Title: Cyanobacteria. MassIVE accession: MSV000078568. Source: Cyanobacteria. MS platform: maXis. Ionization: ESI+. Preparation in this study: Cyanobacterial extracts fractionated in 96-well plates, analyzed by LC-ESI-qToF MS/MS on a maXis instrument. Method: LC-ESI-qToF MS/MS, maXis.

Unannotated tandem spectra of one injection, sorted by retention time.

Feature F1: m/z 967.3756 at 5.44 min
Large (>20%): 451.280, 495.271, 496.274
Small (<20%): 448.275, 449.232, 452.284, 453.289, 455.274, 497.278, 511.300, 513.277, 527.302, 541.315

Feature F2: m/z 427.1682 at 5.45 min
Large (>20%): 123.044, 147.113, 151.075, 159.077, 169.052, 179.035, 184.037, 185.135, 193.048, 199.146, 219.070, 221.081, 247.092, 249.112, 273.220, 341.178, 379.254, 389.252, 409.234, 425.264
Small (<20%): 127.119, 167.090

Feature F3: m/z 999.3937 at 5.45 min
Large (>20%): 495.271, 525.279, 527.296, 528.300
Small (<20%): 473.288, 477.260, 478.263, 479.276, 481.260, 481.294, 483.215, 483.306, 493.272, 496.270, 497.290, 523.273, 524.292, 526.282, 529.291, 530.282, 530.321, 569.306

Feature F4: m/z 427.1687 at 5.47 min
Large (>20%): 109.098, 149.132, 151.075, 159.119, 179.029, 191.103, 193.047, 193.094, 195.062, 195.105, 219.063, 235.093, 249.112, 275.234, 277.137, 303.164, 321.172, 358.166, 367.223, 409.237, 409.271, 425.263

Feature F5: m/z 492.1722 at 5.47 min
Large (>20%): 449.228, 451.280
Small (<20%): 131.088, 141.058, 151.046, 161.135, 190.021, 217.047, 231.171, 298.221, 429.259, 441.770, 443.275, 444.275, 447.245, 448.277, 448.786, 450.230, 452.283, 468.790, 469.264, 489.297

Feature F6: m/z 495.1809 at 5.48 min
Large (>20%): 451.280, 452.283
Small (<20%): 448.268, 448.767, 449.267, 451.233, 453.286, 479.284, 493.248, 493.300

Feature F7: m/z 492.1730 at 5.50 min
Large (>20%): 449.228, 449.265, 451.280
Small (<20%): 166.065, 175.037, 175.074, 179.066, 187.145, 191.114, 291.164, 297.213, 365.190, 377.181, 404.256, 425.263, 443.277, 444.277, 447.264, 448.289, 450.263, 452.283, 467.276

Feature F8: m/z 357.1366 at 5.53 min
Large (>20%): 105.092, 121.098, 132.988, 143.076, 159.003, 191.067, 202.165, 215.096, 257.250, 258.106, 265.109, 273.978, 276.166, 290.143, 292.899, 294.146, 295.130, 335.017, 335.192, 337.125, 340.198, 355.274

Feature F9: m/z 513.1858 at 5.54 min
Large (>20%): 469.253, 470.255, 471.258, 511.301
Small (<20%): 125.023, 147.115, 161.130, 165.122, 177.130, 249.132, 257.221, 273.223, 318.154, 382.699, 395.213, 437.294, 439.258, 451.270, 455.235, 462.727, 470.175, 511.256

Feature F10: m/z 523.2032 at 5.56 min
Large (>20%): 107.088, 121.101, 187.146, 239.187, 243.145, 247.055, 247.096, 249.035, 253.011, 287.058, 301.069, 385.160, 393.263, 475.294, 479.274, 481.295, 482.297, 483.301, 484.296, 505.247, 509.290, 521.291

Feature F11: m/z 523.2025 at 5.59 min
Large (>20%): 84.958, 151.110, 216.046, 251.169, 254.193, 268.763, 284.129, 297.035, 309.151, 340.162, 363.121, 429.705, 437.325, 439.246, 447.249, 481.289, 482.303, 483.302, 493.256, 509.281, 521.228, 521.290

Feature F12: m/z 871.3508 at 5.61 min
Large (>20%): 447.247, 448.250
Small (<20%): 173.019, 174.028, 175.035, 226.116, 315.229, 316.233, 337.133, 358.161, 444.226, 445.224, 447.413, 449.259, 450.261, 451.111, 463.241, 465.263, 527.292, 541.222, 817.355, 827.455
